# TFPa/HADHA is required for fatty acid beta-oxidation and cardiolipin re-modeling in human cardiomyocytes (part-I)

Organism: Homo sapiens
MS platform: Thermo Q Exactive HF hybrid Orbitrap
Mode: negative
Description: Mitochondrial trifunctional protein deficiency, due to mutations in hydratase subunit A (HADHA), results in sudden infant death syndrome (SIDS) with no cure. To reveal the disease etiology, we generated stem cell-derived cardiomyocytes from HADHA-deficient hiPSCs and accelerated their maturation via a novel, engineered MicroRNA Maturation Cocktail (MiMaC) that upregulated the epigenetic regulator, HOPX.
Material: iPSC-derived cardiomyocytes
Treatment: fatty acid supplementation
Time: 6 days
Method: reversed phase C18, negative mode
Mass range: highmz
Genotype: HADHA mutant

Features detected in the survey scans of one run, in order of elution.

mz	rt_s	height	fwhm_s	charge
1281.101	480	1.7e4	5	-
1605.913	480	1.7e4	3	-
1563.884	480	1.7e4	1	-
1485.905	481	7.4e4	4	1
1396.138	481	3.2e4	3	1
1663.913	481	2.2e4	5	1
1567.904	481	4.6e4	4	1
1636.889	481	2.8e4	3	-
1498.869	481	2.4e4	3	-
1649.911	481	2.2e4	4	1
1459.203	481	2.0e4	6	-
1397.100	481	1.9e4	4	-
1577.930	482	7.1e4	3	1
1278.105	482	3.3e4	5	-
1666.894	482	2.7e4	2	1
1651.932	482	2.3e4	4	-
1658.942	482	2.3e4	3	1
1400.236	482	2.2e4	5	-
1637.892	482	2.1e4	4	-
1631.927	482	2.1e4	3	1
1592.920	482	2.0e4	1	-
1653.951	482	1.8e4	2	-
1705.903	482	1.7e4	2	-
1551.905	482	9.2e4	4	1
1612.912	482	2.9e4	4	-
1428.419	482	2.8e4	2	-
1596.938	482	2.7e4	4	1
1677.927	482	2.5e4	4	-
1626.904	482	2.5e4	3	1
1563.864	482	2.4e4	2	1
1634.902	482	2.3e4	3	-
1535.922	482	2.1e4	1	1
1641.880	482	2.0e4	4	-
1711.916	482	2.0e4	1	-
1532.921	482	1.8e4	2	-
1522.988	482	6.7e4	6	1
1586.868	482	5.1e4	4	-
1546.881	482	2.3e4	1	-
1684.928	483	3.5e4	1	-
1561.938	483	4.0e4	5	-
